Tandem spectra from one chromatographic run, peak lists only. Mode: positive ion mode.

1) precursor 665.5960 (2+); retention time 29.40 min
381.383 (100)
383.399 (94)
100.112 (91)
647.644 (60)
364.357 (23)
366.373 (22)
117.138 (21)
83.085 (5)
384.325 (3)
91.992 (2)

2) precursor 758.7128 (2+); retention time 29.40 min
74.096 (100)
384.326 (43)
414.373 (33)
105.070 (25)
401.353 (22)
386.340 (10)
58.065 (10)
355.299 (9)
431.399 (8)
117.070 (6)
131.085 (6)
145.101 (5)
665.591 (4)
743.921 (3)
367.298 (3)
122.097 (3)
102.660 (3)
412.351 (3)
178.415 (3)
187.148 (3)
128.637 (2)
201.163 (2)
164.534 (2)
72.178 (2)
74.198 (2)

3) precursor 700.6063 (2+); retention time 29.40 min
105.070 (100)
384.326 (74)
385.327 (63)
386.341 (54)
401.359 (33)
131.086 (27)
117.069 (20)
143.016 (20)
382.311 (19)
402.356 (16)
122.096 (16)
383.312 (14)
399.337 (14)
403.369 (12)
400.341 (12)
385.281 (11)
356.304 (11)
418.352 (11)
155.086 (9)
355.296 (9)
55.018 (9)
417.342 (9)
682.608 (9)
143.086 (8)
71.086 (8)
440.229 (8)
95.086 (8)
263.392 (8)
141.579 (7)
89.005 (7)
135.116 (7)
120.081 (7)
101.384 (7)
50.917 (7)
77.517 (6)
54.233 (6)

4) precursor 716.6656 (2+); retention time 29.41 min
386.341 (100)
384.325 (70)
105.070 (64)
401.352 (36)
403.368 (26)
358.311 (22)
131.085 (16)
122.096 (10)
355.298 (10)
117.070 (9)
145.101 (7)
375.337 (6)
667.613 (5)
372.328 (5)
387.344 (5)
187.149 (4)
388.348 (4)
639.579 (3)
95.085 (3)
215.179 (3)
220.911 (3)
385.324 (3)
173.132 (3)
367.298 (3)
134.122 (3)
387.820 (3)
519.383 (3)
60.081 (3)
110.463 (3)
271.775 (3)
101.060 (3)
81.069 (2)
294.277 (2)
77.409 (2)
59.049 (2)
69.070 (2)

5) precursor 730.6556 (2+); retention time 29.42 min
386.341 (100)
384.325 (57)
105.070 (37)
401.352 (26)
403.368 (24)
131.085 (10)
667.613 (8)
355.298 (7)
117.070 (7)
122.096 (5)
145.101 (4)
367.299 (3)
385.329 (3)
74.096 (2)
95.085 (2)
201.164 (2)

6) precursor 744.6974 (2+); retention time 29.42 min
386.341 (100)
384.325 (73)
105.070 (52)
401.352 (30)
403.368 (24)
60.081 (16)
59.060 (13)
131.086 (12)
117.070 (11)
355.298 (10)
667.612 (8)
60.056 (8)
122.096 (7)
145.101 (6)
399.338 (5)
58.065 (4)
382.310 (4)
367.300 (4)
387.345 (4)
400.361 (3)
414.372 (3)
663.578 (3)
109.101 (3)
157.100 (3)
187.149 (2)
81.070 (2)
353.292 (2)
120.081 (2)
159.116 (2)

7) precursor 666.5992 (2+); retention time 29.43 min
100.112 (100)
648.647 (81)
382.387 (72)
384.402 (66)
381.383 (52)
383.399 (45)
117.139 (21)
101.115 (17)
367.375 (16)
365.361 (14)
366.374 (11)
364.356 (11)
83.085 (6)
118.142 (3)
105.070 (2)
55.054 (2)
101.109 (2)
385.329 (2)

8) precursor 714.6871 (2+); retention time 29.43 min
386.341 (100)
105.070 (81)
415.376 (38)
414.373 (28)
384.325 (24)
385.329 (22)
403.366 (15)
131.086 (9)
122.096 (9)
401.351 (8)
387.344 (7)
106.073 (7)
358.310 (6)
58.065 (6)
117.070 (5)
402.353 (4)
74.096 (4)
432.402 (4)
431.399 (4)
145.101 (3)
356.302 (3)
518.005 (3)
293.683 (3)
149.133 (3)
173.983 (2)
355.302 (2)
206.673 (2)
483.083 (2)
132.089 (2)
261.421 (2)
75.600 (2)
291.002 (2)
159.117 (2)
124.309 (2)
223.025 (2)
106.917 (2)

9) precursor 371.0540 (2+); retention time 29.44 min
195.036 (100)
116.968 (47)
129.054 (31)
111.044 (21)
101.060 (14)
147.065 (13)
71.085 (8)
268.949 (7)
57.070 (6)
325.329 (5)
310.995 (5)
329.007 (4)
184.856 (4)
91.057 (3)
118.983 (3)
329.159 (3)
285.009 (2)
192.897 (2)

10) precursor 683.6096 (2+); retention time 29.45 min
384.326 (100)
382.387 (77)
647.634 (73)
383.390 (52)
100.112 (44)
105.070 (31)
381.383 (30)
401.353 (28)
131.085 (23)
117.070 (17)
101.115 (16)
355.299 (15)
365.359 (14)
117.139 (11)
366.363 (10)
145.101 (9)
364.358 (7)
83.085 (5)
159.117 (4)
122.096 (4)
367.299 (4)
386.340 (4)
185.133 (3)
81.070 (3)
187.148 (3)
95.085 (3)
55.054 (3)
143.085 (3)
215.179 (2)
645.626 (2)
155.085 (2)
109.102 (2)
121.100 (2)
306.472 (2)

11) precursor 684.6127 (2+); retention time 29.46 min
385.329 (100)
384.325 (74)
105.070 (46)
648.640 (38)
383.389 (33)
402.356 (32)
131.085 (31)
100.112 (26)
382.386 (25)
401.353 (21)
386.341 (21)
117.070 (19)
384.391 (16)
355.298 (13)
101.115 (11)
356.302 (11)
381.382 (9)
106.073 (9)
145.101 (9)
366.364 (8)
365.361 (8)
122.096 (8)
132.089 (7)
118.049 (6)
173.132 (5)
215.180 (5)
666.598 (4)
117.138 (4)
159.116 (4)
368.303 (4)
201.165 (4)
387.348 (4)
118.073 (4)
188.152 (4)
143.085 (4)
646.637 (4)

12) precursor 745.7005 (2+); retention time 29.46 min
384.325 (100)
401.353 (58)
105.070 (39)
387.345 (37)
386.340 (29)
385.329 (26)
131.085 (16)
665.595 (15)
355.299 (13)
117.070 (11)
402.356 (11)
60.081 (9)
122.096 (8)
403.369 (8)
404.369 (8)
145.101 (6)
106.073 (5)
384.275 (5)
59.061 (4)
91.998 (4)
401.303 (4)
59.049 (3)
668.622 (3)
367.301 (3)
697.222 (3)
97.101 (3)
159.117 (3)
60.056 (3)
109.101 (3)
515.519 (3)
727.559 (3)
189.206 (3)
778.477 (2)
274.257 (2)
252.843 (2)
62.124 (2)

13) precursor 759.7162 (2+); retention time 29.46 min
59.061 (100)
74.096 (85)
384.323 (20)
105.069 (20)
415.376 (18)
385.329 (17)
402.354 (15)
401.354 (13)
414.370 (9)
58.065 (7)
75.100 (7)
386.342 (6)
432.403 (6)
102.208 (5)
582.074 (5)
121.233 (5)
145.101 (5)
239.583 (5)
267.976 (5)
443.477 (5)
97.076 (4)
387.344 (4)
129.567 (4)
473.001 (4)
307.585 (4)
149.312 (4)
82.304 (4)
53.571 (4)
88.057 (4)
137.133 (4)
70.418 (4)
65.702 (3)

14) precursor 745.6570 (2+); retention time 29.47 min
384.326 (100)
401.352 (65)
387.345 (36)
105.070 (32)
386.341 (29)
385.329 (26)
355.299 (17)
402.356 (16)
665.597 (16)
131.085 (14)
117.069 (13)
404.369 (12)
60.081 (9)
367.298 (7)
403.368 (7)
145.101 (5)
122.096 (5)
106.073 (4)
59.060 (4)
187.148 (4)
59.049 (4)
668.606 (4)
337.288 (3)
342.539 (3)
157.101 (3)
91.998 (3)
397.752 (3)
159.117 (3)
60.056 (3)
368.307 (3)
696.446 (3)
155.085 (3)
383.313 (3)
604.517 (3)
609.377 (3)
238.550 (3)

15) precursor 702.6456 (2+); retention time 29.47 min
385.329 (100)
384.325 (73)
402.355 (48)
401.352 (36)
105.070 (35)
131.085 (22)
117.070 (18)
666.601 (14)
356.302 (13)
355.299 (13)
358.310 (9)
145.101 (9)
106.073 (7)
368.302 (6)
132.089 (6)
122.096 (5)
159.117 (4)
367.300 (4)
187.148 (4)
118.073 (4)
143.085 (4)
201.164 (3)
173.132 (3)
215.179 (3)
109.101 (3)
95.086 (3)
120.080 (2)
375.336 (2)
83.085 (2)
155.085 (2)
174.135 (2)
146.105 (2)

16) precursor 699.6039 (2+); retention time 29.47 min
384.325 (100)
105.070 (81)
401.352 (39)
382.310 (34)
131.085 (26)
399.336 (26)
117.069 (18)
400.364 (17)
417.346 (14)
400.318 (14)
122.096 (13)
355.299 (11)
145.101 (8)
367.298 (8)
663.580 (7)
91.998 (6)
81.070 (6)
171.117 (6)
353.284 (6)
157.101 (6)
143.085 (5)
185.133 (5)
681.589 (5)
120.080 (5)
589.552 (4)
386.341 (4)
71.086 (4)
647.318 (4)
69.070 (4)
337.286 (4)
95.086 (4)
193.296 (4)
538.507 (4)
169.101 (4)
196.863 (3)
318.126 (3)

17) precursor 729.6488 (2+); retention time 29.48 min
384.326 (100)
412.357 (67)
105.070 (54)
401.352 (46)
386.341 (41)
429.384 (30)
131.085 (28)
117.070 (21)
355.298 (18)
385.329 (18)
403.367 (12)
145.101 (10)
383.329 (10)
693.624 (9)
122.096 (8)
187.148 (8)
143.085 (6)
367.298 (6)
201.164 (6)
387.345 (5)
159.117 (5)
215.179 (5)
402.354 (4)
173.132 (4)
95.085 (4)
428.446 (4)
667.612 (3)
395.332 (3)
69.070 (3)
638.393 (3)
449.221 (3)
328.263 (3)
210.175 (3)
299.235 (3)
141.069 (3)
57.070 (3)

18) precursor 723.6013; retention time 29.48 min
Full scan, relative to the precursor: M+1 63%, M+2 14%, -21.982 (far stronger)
723.600 (100)
59.049 (4)
59.060 (3)
91.998 (3)
420.125 (2)
346.995 (2)
582.752 (2)
582.661 (2)
122.154 (2)
681.452 (2)

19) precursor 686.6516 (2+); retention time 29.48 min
387.345 (100)
105.070 (84)
386.341 (81)
385.329 (51)
384.325 (36)
404.371 (16)
106.073 (16)
402.355 (14)
131.085 (13)
403.368 (12)
117.070 (12)
401.351 (11)
122.096 (8)
145.101 (8)
356.304 (7)
355.300 (6)
132.089 (5)
368.302 (4)
668.611 (4)
159.117 (3)
95.085 (3)
201.165 (2)
187.148 (2)
384.275 (2)
171.116 (2)
143.086 (2)
81.070 (2)

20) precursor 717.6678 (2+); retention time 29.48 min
384.325 (100)
105.070 (97)
401.352 (43)
387.345 (33)
386.341 (32)
417.347 (31)
372.325 (25)
399.337 (23)
385.329 (22)
131.085 (22)
122.096 (20)
382.310 (18)
117.069 (16)
400.319 (16)
145.101 (13)
355.299 (12)
404.372 (10)
663.579 (9)
402.354 (9)
359.314 (8)
95.085 (7)
159.117 (7)
173.132 (7)
681.591 (7)
403.368 (6)
367.296 (6)
81.070 (6)
106.073 (6)
157.101 (5)
384.275 (5)
187.148 (5)
120.080 (5)
143.086 (5)
356.301 (5)
358.311 (5)
121.101 (5)

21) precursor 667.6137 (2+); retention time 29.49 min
386.341 (100)
105.070 (97)
649.650 (41)
100.112 (41)
384.326 (40)
383.393 (28)
384.402 (27)
382.387 (26)
385.406 (19)
131.085 (18)
101.115 (16)
381.385 (13)
117.070 (12)
367.375 (10)
117.139 (9)
122.096 (8)
355.299 (8)
401.352 (8)
368.378 (6)
366.366 (6)
403.368 (6)
365.358 (5)
95.086 (4)
118.142 (4)
367.299 (4)
294.280 (3)
631.609 (3)
145.101 (3)
159.117 (3)
83.085 (3)
59.049 (3)
544.566 (3)
81.070 (3)
97.101 (3)
69.070 (3)
254.368 (2)

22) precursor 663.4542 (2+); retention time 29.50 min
495.265 (100)
381.383 (50)
439.202 (47)
551.327 (39)
100.112 (27)
383.140 (23)
645.632 (15)
364.356 (13)
607.393 (11)
57.070 (7)
117.138 (6)
327.077 (6)
91.998 (4)
383.396 (3)
292.733 (3)
121.164 (3)
399.309 (3)
100.166 (2)
331.278 (2)
179.244 (2)
72.578 (2)
106.090 (2)
83.085 (2)
60.904 (2)

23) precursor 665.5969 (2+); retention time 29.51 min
100.112 (100)
383.399 (100)
381.383 (92)
647.644 (68)
366.373 (29)
364.357 (27)
117.138 (22)
384.327 (6)
83.085 (4)

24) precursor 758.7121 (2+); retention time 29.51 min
74.096 (100)
384.325 (45)
414.373 (33)
401.352 (23)
105.070 (20)
58.065 (10)
386.341 (9)
431.399 (8)
117.070 (7)
355.299 (7)
131.086 (6)
665.591 (3)
122.097 (3)
713.076 (3)
145.101 (3)
254.268 (3)
204.580 (2)
79.783 (2)
131.154 (2)

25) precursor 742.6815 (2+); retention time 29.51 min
58.065 (100)
386.341 (92)
384.325 (63)
105.070 (43)
401.352 (38)
403.366 (26)
74.096 (20)
122.097 (11)
131.086 (11)
414.373 (9)
355.301 (8)
301.042 (7)
117.070 (7)
353.326 (7)
60.056 (7)
114.595 (7)
367.298 (7)
330.741 (6)
221.429 (6)
174.340 (6)
72.478 (6)
89.021 (6)
60.317 (6)
97.277 (5)
82.990 (5)
55.966 (5)
53.355 (5)

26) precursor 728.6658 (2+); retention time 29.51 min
384.326 (100)
401.352 (42)
386.342 (40)
105.070 (31)
355.298 (16)
131.085 (15)
117.070 (11)
122.097 (8)
665.602 (8)
403.364 (7)
647.632 (7)
367.298 (7)
145.102 (7)
196.862 (5)
174.317 (4)
343.905 (4)
290.897 (4)
152.049 (4)
58.065 (4)
101.617 (4)
129.585 (4)
80.764 (4)
113.002 (4)
66.849 (3)
50.767 (3)
59.049 (3)

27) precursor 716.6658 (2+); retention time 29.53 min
386.341 (100)
384.325 (62)
105.070 (56)
401.352 (27)
403.368 (24)
358.310 (19)
131.085 (16)
122.096 (9)
117.069 (9)
355.300 (9)
667.607 (8)
372.325 (6)
387.344 (5)
375.335 (5)
388.346 (4)
145.101 (4)
367.298 (4)
106.073 (4)
639.583 (4)
60.081 (3)
695.382 (3)
272.483 (3)
59.049 (3)
81.070 (2)
697.483 (2)
321.152 (2)
334.695 (2)
95.085 (2)
105.921 (2)

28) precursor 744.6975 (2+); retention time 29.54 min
386.341 (100)
384.325 (69)
105.070 (46)
401.352 (36)
403.368 (26)
60.081 (15)
355.299 (12)
131.085 (11)
59.061 (11)
117.070 (10)
60.056 (8)
667.615 (8)
122.096 (6)
367.298 (6)
399.337 (5)
400.355 (5)
382.309 (4)
384.275 (3)
145.101 (3)
663.576 (3)
387.345 (3)
201.163 (3)
59.049 (3)
173.132 (2)
171.117 (2)
385.328 (2)
120.080 (2)
58.065 (2)
485.296 (2)

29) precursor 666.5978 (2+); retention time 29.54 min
100.112 (100)
648.647 (71)
384.402 (63)
382.387 (63)
383.399 (49)
381.383 (48)
117.138 (22)
365.360 (16)
367.376 (14)
101.115 (14)
366.372 (14)
364.357 (14)
83.085 (6)
118.142 (3)
384.324 (3)
105.070 (3)
55.055 (2)
385.330 (2)

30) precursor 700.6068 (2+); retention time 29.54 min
105.070 (100)
384.326 (68)
385.329 (67)
386.341 (55)
401.358 (40)
131.085 (27)
383.311 (20)
399.337 (18)
402.356 (18)
143.016 (17)
122.096 (17)
382.308 (16)
355.298 (15)
418.349 (15)
664.583 (13)
358.309 (13)
117.070 (13)
403.369 (12)
106.073 (12)
682.593 (11)
105.000 (10)
460.324 (9)
605.259 (9)
601.270 (8)
145.101 (8)
89.005 (8)
143.084 (8)
71.086 (7)
696.353 (7)
271.741 (7)
283.736 (7)
110.381 (7)
59.049 (6)
100.837 (6)
84.228 (6)
60.144 (6)

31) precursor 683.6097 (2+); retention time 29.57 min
384.326 (100)
647.635 (79)
382.386 (72)
383.390 (50)
100.112 (50)
401.352 (35)
381.384 (34)
105.070 (30)
365.360 (20)
131.085 (18)
117.070 (18)
355.299 (16)
101.115 (13)
366.365 (12)
117.138 (8)
145.101 (8)
364.357 (6)
367.300 (5)
122.096 (4)
386.341 (4)
95.085 (4)
645.630 (4)
83.085 (4)
173.132 (4)
159.117 (3)
201.162 (3)
215.179 (3)
143.086 (3)
187.148 (3)
171.117 (3)
97.101 (2)
81.070 (2)
109.101 (2)
69.070 (2)
157.101 (2)
101.109 (2)

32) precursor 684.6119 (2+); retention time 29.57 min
385.329 (100)
384.326 (72)
105.070 (55)
648.638 (40)
131.085 (37)
383.390 (36)
402.355 (33)
382.387 (30)
100.112 (29)
117.070 (25)
401.352 (22)
386.341 (17)
355.300 (14)
384.393 (13)
101.116 (13)
106.073 (11)
356.303 (11)
381.382 (10)
145.101 (9)
132.089 (9)
365.360 (8)
117.139 (8)
83.086 (7)
118.073 (7)
143.086 (7)
366.362 (7)
122.096 (6)
368.302 (6)
646.631 (5)
159.117 (5)
202.167 (5)
69.070 (4)
387.346 (4)
81.070 (4)
109.101 (4)
187.148 (4)

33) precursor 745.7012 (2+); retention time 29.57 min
384.325 (100)
401.352 (62)
105.070 (40)
387.344 (38)
386.341 (35)
385.329 (25)
131.085 (17)
665.595 (14)
355.298 (14)
402.355 (13)
404.370 (11)
117.069 (10)
60.081 (9)
403.367 (9)
145.101 (7)
668.614 (7)
367.297 (5)
356.304 (4)
60.056 (4)
122.096 (4)
106.073 (4)
383.312 (3)
81.069 (3)
353.282 (3)
132.088 (3)
143.085 (3)
633.933 (3)
159.118 (3)
697.278 (3)
275.506 (2)
286.817 (2)
173.132 (2)
459.520 (2)
187.148 (2)
302.539 (2)
59.060 (2)

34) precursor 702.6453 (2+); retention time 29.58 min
385.329 (100)
384.325 (76)
402.355 (46)
401.352 (36)
105.070 (32)
131.085 (20)
117.070 (17)
356.302 (14)
666.600 (13)
358.309 (10)
355.299 (9)
145.101 (7)
106.073 (7)
368.304 (6)
132.089 (6)
367.297 (5)
122.096 (5)
118.073 (4)
187.148 (4)
173.133 (4)
143.085 (3)
201.163 (3)
95.085 (3)
159.117 (3)
375.336 (3)
215.179 (3)
171.115 (2)
286.218 (2)
120.081 (2)

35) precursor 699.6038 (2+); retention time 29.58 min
384.326 (100)
105.070 (70)
382.309 (36)
401.352 (29)
399.335 (26)
131.085 (25)
417.343 (18)
400.365 (17)
122.096 (17)
117.070 (13)
355.299 (11)
400.318 (11)
145.101 (10)
663.583 (10)
681.591 (7)
367.300 (7)
95.086 (7)
353.282 (6)
365.283 (6)
91.992 (6)
143.085 (5)
171.116 (5)
81.070 (5)
120.081 (5)
173.132 (5)
386.339 (5)
159.117 (4)
97.101 (4)
201.164 (4)
105.000 (4)
162.366 (4)
195.117 (4)
286.217 (3)
296.650 (3)
129.070 (3)
103.352 (3)

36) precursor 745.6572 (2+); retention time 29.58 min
384.325 (100)
401.352 (53)
387.345 (35)
105.070 (31)
385.329 (25)
386.341 (25)
665.599 (14)
131.085 (13)
402.355 (13)
60.081 (11)
404.373 (10)
355.299 (10)
117.070 (9)
403.368 (8)
668.615 (7)
59.060 (6)
145.101 (5)
60.056 (5)
106.073 (5)
122.096 (5)
201.164 (4)
367.299 (3)
187.148 (3)
123.117 (3)
143.085 (3)
127.554 (3)
59.049 (2)
132.088 (2)
103.320 (2)
286.216 (2)
60.109 (2)
97.101 (2)

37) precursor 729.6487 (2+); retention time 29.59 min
384.325 (100)
412.357 (68)
105.070 (60)
401.353 (42)
386.341 (42)
131.086 (35)
429.383 (30)
117.070 (25)
385.329 (18)
355.298 (15)
145.101 (13)
383.330 (10)
403.366 (7)
122.096 (7)
367.300 (6)
402.354 (6)
387.343 (6)
120.080 (5)
201.163 (5)
693.626 (5)
159.117 (5)
173.132 (4)
187.148 (4)
81.070 (4)
215.179 (4)
171.116 (4)
83.085 (4)
95.086 (3)
185.133 (3)
157.101 (3)
121.100 (3)
67.054 (3)
395.331 (3)
116.972 (3)
97.101 (3)
523.176 (3)

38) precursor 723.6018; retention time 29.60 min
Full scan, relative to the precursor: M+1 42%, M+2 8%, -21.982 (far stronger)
723.599 (100)
59.061 (2)
59.049 (2)
91.992 (2)
113.142 (2)
246.830 (2)
83.001 (2)
512.856 (2)
70.024 (2)
196.227 (1)

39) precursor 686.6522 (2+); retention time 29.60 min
387.344 (100)
386.341 (89)
105.070 (84)
385.329 (56)
384.326 (39)
106.073 (18)
402.355 (18)
404.371 (17)
131.085 (17)
117.070 (15)
401.351 (13)
403.368 (12)
122.096 (11)
145.101 (7)
668.614 (6)
356.302 (6)
355.298 (5)
132.089 (4)
173.133 (4)
159.117 (3)
368.301 (3)
95.086 (3)
187.148 (3)
91.054 (2)
118.073 (2)

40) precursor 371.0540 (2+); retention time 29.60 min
195.036 (100)
116.968 (46)
129.054 (30)
111.044 (20)
101.060 (16)
147.065 (14)
268.949 (9)
71.085 (8)
57.070 (6)
325.328 (4)
310.996 (4)
329.006 (4)
184.856 (4)
134.978 (4)
118.983 (3)
152.989 (3)
91.057 (3)
329.157 (3)
353.043 (2)
55.054 (2)
199.188 (2)

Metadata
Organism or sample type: Homo sapiens
Acquired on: Thermo Q Exactive Orbitrap
Preparation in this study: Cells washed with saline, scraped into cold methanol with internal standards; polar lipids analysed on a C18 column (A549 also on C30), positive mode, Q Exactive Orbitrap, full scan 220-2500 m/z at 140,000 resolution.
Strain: A549
Material: lung cancer cells
Genotype: wild type
Method: reversed phase C30, positive mode
Time: 24 hours
Dataset: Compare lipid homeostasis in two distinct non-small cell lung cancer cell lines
